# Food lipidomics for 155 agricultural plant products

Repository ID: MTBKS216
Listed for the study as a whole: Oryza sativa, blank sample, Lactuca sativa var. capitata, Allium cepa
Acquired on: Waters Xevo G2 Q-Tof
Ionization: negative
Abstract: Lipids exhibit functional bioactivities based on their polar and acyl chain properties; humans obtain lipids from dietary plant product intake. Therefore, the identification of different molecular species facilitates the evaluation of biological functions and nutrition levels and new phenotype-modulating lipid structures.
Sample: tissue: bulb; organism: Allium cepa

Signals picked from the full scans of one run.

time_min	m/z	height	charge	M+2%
7.36	673.481	1.7e2	-	-
7.37	156.980	2.0e2	-	-
7.37	1076.864	5.2e2	1	-
7.39	695.468	6.2e2	-	-
7.39	320.711	5.2e2	-	-
7.39	1064.864	4.1e2	-	-
7.40	1449.974	3.9e2	-	-
7.40	485.290	2.5e2	-	-
7.40	1091.872	4.1e2	-	-
7.41	692.440	2.4e2	-	-
7.41	1447.942	3.4e2	-	-
7.41	199.801	2.0e2	-	-
7.41	324.714	1.8e2	-	-
7.42	870.625	5.1e2	-	-
7.42	134.893	2.3e2	-	-
7.42	1448.972	2.2e2	-	-
7.42	769.410	5.3e2	-	-
7.42	144.882	4.9e2	-	-
7.43	670.451	4.3e2	-	-
7.43	697.474	3.8e2	-	-
7.43	1066.881	3.2e2	-	-
7.43	693.449	4.8e2	1	-
7.43	142.881	2.8e2	-	-
7.43	169.878	1.9e2	-	-
7.43	691.430	6.0e2	-	-
7.43	872.643	2.4e2	-	-
7.43	124.048	2.2e2	-	-
7.44	219.848	4.7e2	-	-
7.45	322.717	5.1e2	-	-
7.45	106.040	3.0e2	-	-
7.45	123.057	2.4e2	-	-
7.46	671.461	6.3e2	-	-
7.46	219.843	5.9e2	-	-
7.46	856.604	1.9e2	-	-
7.46	195.809	4.6e2	-	-
7.46	144.884	3.6e2	-	-
7.46	1447.945	3.5e2	-	-
7.46	1088.839	1.9e2	-	-
7.47	670.459	5.5e2	-	-
7.47	134.035	4.6e2	-	-
7.48	130.041	2.2e2	-	-
7.48	1102.862	3.3e2	-	-
7.48	162.836	2.4e2	-	-
7.48	870.634	5.1e2	1	-
7.48	673.477	1.8e2	-	-
7.49	182.836	2.1e2	-	-
7.49	164.837	2.1e2	-	-
7.49	1102.888	4.0e2	1	-
7.49	324.706	2.9e2	-	-
7.50	101.933	3.1e2	-	-
7.50	195.814	4.6e2	-	-
7.50	123.056	2.8e2	-	-
7.51	187.940	4.6e2	-	-
7.51	697.484	3.3e2	-	-
7.51	1211.825	3.0e2	-	-
7.51	231.932	1.7e2	-	-
7.52	695.469	3.8e2	-	-
7.52	286.761	2.3e2	-	-
7.52	1159.866	2.1e2	-	-
7.53	322.718	4.3e2	-	-
7.53	134.034	2.4e2	-	-
7.53	871.623	2.2e2	-	-
7.53	1190.827	5.5e2	-	-
7.53	110.041	2.8e2	-	-
7.53	692.436	2.1e2	-	-
7.54	1116.888	3.8e2	-	-
7.54	432.624	3.1e2	-	-
7.55	219.848	5.6e2	-	-
7.55	870.628	2.8e2	-	-
7.55	1449.970	2.2e2	-	-
7.55	1064.847	3.8e2	-	-
7.55	1158.845	2.6e2	-	-
7.57	485.285	3.1e2	-	-
7.57	1158.877	2.4e2	-	-
7.57	130.039	2.2e2	-	-
7.57	144.922	2.1e2	-	-
7.57	159.974	2.1e2	-	-
7.57	694.451	1.8e2	-	-
7.58	1448.984	1.8e2	-	-
7.59	870.619	2.4e2	-	-
7.59	1117.885	1.9e2	-	-
7.59	101.935	3.6e2	-	-
7.59	123.054	2.3e2	-	-
7.59	1447.945	1.7e2	-	-
7.59	691.442	2.9e2	-	-
7.59	142.885	2.8e2	-	-
7.61	1191.806	2.5e2	-	-
7.62	142.882	3.9e2	-	-
7.62	257.817	3.8e2	-	-
7.62	1449.981	2.3e2	-	-
7.62	1078.876	2.0e2	-	-
7.63	697.476	2.8e2	-	-
7.63	139.056	2.1e2	-	-
7.63	732.431	2.0e2	-	-
7.64	670.438	3.9e2	-	-
7.64	1092.899	3.6e2	-	-
7.64	123.060	2.4e2	-	-
7.64	695.458	5.0e2	-	-
7.66	262.000	2.1e2	-	-
7.66	219.843	5.8e2	-	-
